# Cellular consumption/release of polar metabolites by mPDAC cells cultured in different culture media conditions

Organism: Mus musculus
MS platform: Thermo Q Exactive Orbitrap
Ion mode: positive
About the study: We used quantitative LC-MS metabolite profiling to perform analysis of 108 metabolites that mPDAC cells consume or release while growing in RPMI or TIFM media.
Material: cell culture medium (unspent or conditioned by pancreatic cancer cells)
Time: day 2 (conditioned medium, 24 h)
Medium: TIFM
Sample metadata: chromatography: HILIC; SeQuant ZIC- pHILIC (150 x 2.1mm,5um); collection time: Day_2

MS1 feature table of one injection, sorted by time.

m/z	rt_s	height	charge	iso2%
705.583	23	3.9e4	-	-
424.002	27	3.9e4	-	-
185.202	43	4.3e4	-	-
239.150	75	4.7e4	-	-
133.064	77	3.8e4	-	-
171.186	84	7.6e4	-	-
146.981	85	2.5e5	-	-
138.067	85	3.8e4	-	-
147.081	88	6.1e4	-	-
355.341	89	5.7e4	-	-
104.074	90	4.2e4	-	-
124.087	92	5.9e5	-	-
144.983	94	6.0e5	1	-
74.097	100	6.3e5	-	-
72.703	105	8.9e5	-	-
72.701	105	3.2e5	-	-
740.370	105	1.9e5	-	-
124.087	106	8.0e5	-	-
792.628	106	6.7e5	-	-
682.364	106	3.5e5	-	-
354.337	106	2.4e5	-	-
937.650	106	2.2e5	-	-
804.679	107	5.6e5	-	-
647.460	107	5.0e5	-	-
643.634	108	6.8e5	-	-
72.701	108	6.5e5	-	-
793.632	108	5.5e5	-	-
846.684	108	4.7e5	-	-
806.695	108	3.7e5	-	-
629.556	108	3.3e5	-	-
72.814	109	9.0e5	-	-
553.807	109	6.1e5	-	-
665.462	109	5.1e5	-	-
531.276	109	4.7e5	-	-
656.583	109	4.0e5	-	-
818.581	109	3.9e5	-	-
795.772	109	3.9e5	-	-
480.335	109	3.7e5	-	-
229.200	109	2.6e5	-	-
760.221	110	7.3e5	-	-
159.446	110	6.1e5	-	-
676.699	110	5.9e5	-	-
689.612	110	5.7e5	-	-
335.019	110	5.7e5	-	-
341.049	110	5.4e5	-	-
388.343	110	5.3e5	-	-
188.445	110	4.3e5	-	-
86.626	110	4.0e5	-	-
205.923	110	3.9e5	-	-
570.458	110	3.6e5	-	-
109.809	110	3.1e5	-	-
490.345	110	3.0e5	-	-
558.510	110	3.0e5	-	-
834.601	112	1.0e6	-	-
91.521	112	9.8e5	-	-
430.390	112	9.7e5	-	-
674.463	112	9.5e5	-	-
459.352	112	9.2e5	-	-
628.552	112	8.7e5	-	-
502.318	112	8.4e5	-	-
82.514	112	8.1e5	-	-
638.034	112	7.9e5	-	-
587.545	112	7.9e5	-	-
793.662	112	7.9e5	-	-
70.925	112	7.7e5	-	-
670.654	112	7.6e5	-	-
832.242	112	7.4e5	-	-
898.611	112	7.3e5	-	-
670.469	112	7.2e5	-	-
91.745	112	6.7e5	-	-
408.369	112	6.5e5	-	-
854.740	112	6.3e5	-	-
753.780	112	6.0e5	-	-
209.154	112	5.4e5	-	-
515.415	112	4.9e5	-	-
923.728	112	4.7e5	-	-
75.719	112	4.5e5	-	-
776.628	112	4.2e5	-	-
188.447	112	4.1e5	-	-
88.965	112	4.0e5	-	-
271.363	112	3.8e5	-	-
224.270	112	3.8e5	-	-
827.669	112	3.6e5	-	-
82.625	112	3.5e5	-	-
130.864	112	3.3e5	-	-
411.560	112	3.2e5	-	-
303.290	112	3.0e5	-	-
402.339	113	9.9e5	-	-
782.569	113	9.2e5	1	-
674.684	113	9.1e5	-	-
88.967	113	8.5e5	-	-
386.327	113	8.3e5	-	-
836.616	113	8.1e5	1	-
424.001	113	7.8e5	-	-
688.609	113	7.4e5	-	-
553.822	113	6.6e5	-	-
652.543	113	5.9e5	-	-
88.518	113	5.8e5	-	-
451.289	113	5.7e5	-	-
766.642	113	4.6e5	-	-
88.631	113	4.4e5	-	-
149.338	113	4.4e5	-	-
468.391	113	4.3e5	-	-
87.298	113	3.9e5	-	-
173.133	113	3.6e5	-	-
74.235	113	3.5e5	-	-
312.403	113	3.3e5	-	-
121.251	113	3.0e5	-	-
455.335	113	3.0e5	-	-
93.019	113	2.9e5	-	-
91.296	113	2.6e5	-	-
98.002	113	2.4e5	-	-
854.584	114	1.0e6	1	-
504.432	114	9.6e5	-	-
395.357	114	8.8e5	-	-
91.855	114	8.5e5	-	-
832.763	114	8.1e5	-	-
364.343	114	7.8e5	-	-
897.720	114	7.0e5	-	-
865.326	114	6.9e5	-	-
838.631	114	6.3e5	-	-
159.564	114	6.2e5	-	-
341.306	114	5.7e5	-	-
350.419	114	5.6e5	-	-
830.688	114	5.1e5	-	-
294.445	114	5.0e5	-	-
91.297	114	4.9e5	-	-
149.024	114	4.9e5	-	-
301.952	114	4.8e5	-	-
523.458	114	4.6e5	-	-
133.074	114	4.4e5	-	-
264.963	114	3.6e5	-	-
74.853	114	3.5e5	-	-
165.626	114	3.0e5	-	-
150.226	114	3.0e5	-	-
117.451	114	2.9e5	-	-
108.151	114	2.6e5	-	-
458.421	115	1.0e6	1	-
758.222	115	9.8e5	1	-
828.670	115	8.5e5	-	-
833.243	115	7.3e5	1	-
650.542	115	6.9e5	-	-
787.604	115	6.9e5	-	-
806.570	115	6.2e5	-	-
91.407	115	6.2e5	-	-
858.771	115	6.2e5	-	-
721.567	115	5.8e5	-	-
835.605	115	4.9e5	-	-
162.563	115	4.9e5	-	-
439.421	115	4.8e5	-	-
784.723	115	4.7e5	-	-
216.328	115	4.5e5	-	-
586.858	115	4.4e5	-	-
79.510	115	4.4e5	-	-
85.206	115	4.3e5	-	-
168.776	115	4.1e5	-	-
91.969	115	3.8e5	-	-
136.105	115	3.7e5	-	-
814.689	115	3.7e5	-	-
99.431	115	3.5e5	-	-
541.360	115	3.4e5	-	-
155.739	115	3.3e5	-	-
92.304	115	3.3e5	-	-
173.116	115	3.3e5	-	-
378.267	115	3.0e5	-	-
86.032	115	2.9e5	-	-
79.289	116	9.4e5	-	-
638.022	116	9.1e5	-	-
798.634	116	7.5e5	-	-
351.331	116	7.1e5	-	-
487.406	116	6.6e5	-	-
526.433	116	6.0e5	-	-
360.179	116	5.8e5	-	-
855.752	116	5.0e5	-	-
809.590	116	4.9e5	-	-
92.079	116	4.7e5	-	-
384.585	116	4.5e5	-	-
197.556	116	4.4e5	-	-
758.569	116	4.4e5	-	-
646.663	116	4.4e5	-	-
232.650	116	4.4e5	-	-
221.040	116	4.2e5	-	-
250.891	116	4.0e5	-	-
287.220	116	3.9e5	-	-
88.741	116	3.9e5	-	-
79.622	116	3.8e5	-	-
88.810	116	3.5e5	-	-
119.328	116	3.3e5	-	-
107.608	116	3.0e5	-	-
98.952	116	2.7e5	-	-
79.398	117	9.5e5	-	-
423.978	117	8.6e5	-	-
769.669	117	8.5e5	-	-
119.085	117	8.3e5	-	-
731.620	117	8.3e5	-	-
449.186	117	7.1e5	-	-
894.701	117	7.1e5	-	-
370.296	117	7.0e5	-	-
469.814	117	4.2e5	-	-
92.482	117	4.2e5	-	-
76.173	117	4.2e5	-	-
404.301	117	4.0e5	-	-
551.502	117	3.9e5	-	-
192.273	117	3.7e5	-	-
320.608	117	3.7e5	-	-
128.709	117	3.4e5	-	-
237.908	117	3.1e5	-	-
94.786	117	2.9e5	-	-
395.814	117	2.8e5	-	-
115.018	117	2.7e5	-	-
332.288	119	7.7e5	-	-
784.584	119	5.4e5	-	-
482.208	119	4.8e5	-	-
925.743	119	4.7e5	-	-
752.635	119	4.5e5	-	-
211.764	119	4.1e5	-	-
102.889	119	3.9e5	-	-
184.731	119	3.8e5	-	-
384.580	119	3.6e5	-	-
152.945	119	3.1e5	-	-
97.533	119	2.9e5	-	-
74.219	119	2.6e5	-	-
81.563	119	2.5e5	-	-
424.364	120	6.8e5	-	-
397.294	120	5.6e5	-	-
906.260	120	5.4e5	-	-
523.469	120	4.7e5	-	-
72.814	120	4.2e5	-	-
89.217	120	3.4e5	-	-
79.115	120	3.4e5	-	-
144.157	120	3.2e5	-	-
115.618	120	3.0e5	-	-
923.727	120	3.0e5	-	-
690.533	121	8.3e5	-	-
320.317	121	7.1e5	-	-
302.356	121	7.0e5	-	-
356.353	121	6.3e5	-	-
686.636	121	5.6e5	-	-
792.754	121	5.5e5	-	-
415.326	121	5.4e5	-	-
701.560	121	5.1e5	-	-
653.546	121	4.5e5	-	-
327.254	121	4.4e5	-	-
333.301	121	4.4e5	-	-
460.271	121	3.9e5	-	-
388.197	121	3.9e5	-	-
79.622	121	3.5e5	-	-
256.783	121	3.4e5	-	-
175.095	121	3.3e5	-	-
85.261	121	3.3e5	-	-
104.427	121	3.1e5	-	-
718.565	122	9.4e5	-	-
427.304	122	8.3e5	-	-
727.632	122	7.6e5	-	-
373.311	122	5.5e5	-	-
660.551	122	4.9e5	-	-
437.020	122	3.8e5	-	-
352.322	122	2.7e5	-	-
121.901	122	2.5e5	-	-
135.081	123	9.8e5	-	-
700.590	123	8.6e5	-	-
728.586	123	7.2e5	-	-
357.301	123	6.0e5	-	-
711.575	123	5.1e5	-	-
382.302	123	4.9e5	-	-
245.196	123	4.7e5	-	-
330.337	123	4.6e5	-	-
190.050	123	4.6e5	-	-
753.782	123	4.4e5	-	-
448.234	123	4.2e5	-	-
350.414	123	4.1e5	-	-
813.683	123	4.0e5	-	-
76.508	123	3.9e5	-	-
421.318	123	3.8e5	-	-
455.416	123	3.6e5	-	-
699.594	123	3.0e5	-	-
360.172	123	2.5e5	-	-
303.290	123	2.4e5	-	-
121.252	123	2.1e5	-	-
413.307	124	1.0e6	-	-
662.498	124	3.3e5	-	-
337.315	124	3.1e5	-	-
541.369	124	2.7e5	-	-
329.269	124	2.6e5	-	-
798.534	126	9.6e5	-	-
275.259	126	8.0e5	-	-
652.544	126	7.7e5	-	-
525.376	126	6.9e5	-	-
680.573	126	6.9e5	-	-
706.592	126	3.9e5	-	-
364.307	126	3.6e5	-	-
314.278	126	3.1e5	-	-
428.308	126	2.7e5	-	-
468.391	126	2.6e5	-	-
769.505	127	6.6e5	-	-
316.213	127	5.7e5	-	-
730.598	127	4.0e5	-	-
345.264	127	3.6e5	-	-
458.235	127	3.1e5	-	-
316.285	127	3.1e5	-	-
630.512	127	2.5e5	-	-
735.535	127	1.9e5	-	-
288.254	128	6.2e5	-	-
420.203	128	4.7e5	-	-
678.574	128	3.7e5	-	-
294.228	128	3.6e5	-	-
436.198	128	3.5e5	-	-
373.312	128	3.4e5	-	-
387.311	128	3.3e5	-	-
742.473	128	2.9e5	-	-
73.170	128	2.2e5	-	-
304.249	128	2.0e5	-	-
159.501	129	6.3e5	-	-
473.266	129	3.6e5	-	-
548.444	129	3.4e5	-	-
72.702	129	3.1e5	-	-
517.332	129	3.1e5	-	-
591.497	129	2.8e5	-	-
536.214	129	2.4e5	-	-
158.154	130	3.4e5	-	-
669.548	130	3.1e5	-	-
243.184	130	2.8e5	-	-
817.583	130	2.6e5	-	-
685.628	130	2.1e5	-	-
255.160	130	2.1e5	-	-
449.350	131	6.5e5	-	-
159.506	131	6.0e5	-	-
456.447	131	3.4e5	-	-
419.171	131	3.3e5	-	-
734.622	131	2.9e5	-	-
271.371	131	2.4e5	-	-
224.273	131	2.2e5	-	-
475.365	131	2.2e5	-	-
188.453	131	2.2e5	-	-
77.340	131	1.7e5	-	-
707.601	131	1.6e5	-	-
501.371	133	5.7e5	-	-
544.342	133	3.9e5	-	-
272.186	133	3.7e5	-	-
178.123	133	3.6e5	-	-
553.817	133	2.7e5	-	-
408.310	133	2.1e5	-	-
312.402	133	1.8e5	-	-
412.311	133	1.7e5	-	-
661.107	133	1.5e5	-	-
546.428	134	8.6e5	-	-
494.326	134	7.3e5	1	-
274.085	134	5.4e5	-	-
818.580	134	5.2e5	1	-
789.552	134	4.1e5	-	-
229.200	134	3.6e5	-	-
157.170	134	2.9e5	-	-
520.422	134	2.4e5	-	-
460.313	134	2.1e5	-	-
790.549	135	6.8e5	-	-
451.289	135	5.4e5	-	-
476.308	135	4.3e5	-	-
543.410	135	2.5e5	-	-
530.263	135	2.2e5	-	-
520.339	135	2.2e5	-	-
300.290	135	1.8e5	-	-
166.154	135	1.6e5	-	-
149.338	135	1.6e5	-	-
133.073	135	1.4e5	-	-
481.320	136	3.2e5	-	-
545.425	136	2.8e5	-	-
203.148	136	2.3e5	-	-
405.415	136	2.2e5	-	-
159.560	136	1.8e5	-	-
199.170	136	1.6e5	-	-
372.260	137	2.2e5	-	-
272.259	137	2.0e5	-	-
791.551	138	3.4e5	-	-
468.310	138	3.1e5	-	-
358.244	138	2.5e5	-	-
284.208	138	1.9e5	-	-
328.234	138	1.8e5	-	-
360.320	138	1.7e5	-	-
92.080	138	1.3e5	-	-
767.535	138	1.2e5	-	-
350.413	138	1.2e5	-	-
432.280	140	8.4e5	1	-
360.062	140	5.1e5	-	-
479.321	140	2.7e5	-	-
360.363	140	1.8e5	-	-
485.273	140	1.6e5	-	-
518.407	140	1.6e5	-	-
407.431	140	1.5e5	-	-
585.272	140	1.5e5	-	-
338.218	140	1.2e5	-	-
138.061	140	1.2e5	-	-
224.255	140	1.1e5	-	-
298.166	141	2.3e5	-	-
371.328	141	2.0e5	-	-
472.276	141	1.9e5	-	-
183.107	141	1.5e5	-	-
193.144	141	1.4e5	-	-
227.184	141	1.1e5	-	-
356.373	141	1.1e5	-	-
453.289	142	6.3e5	-	-
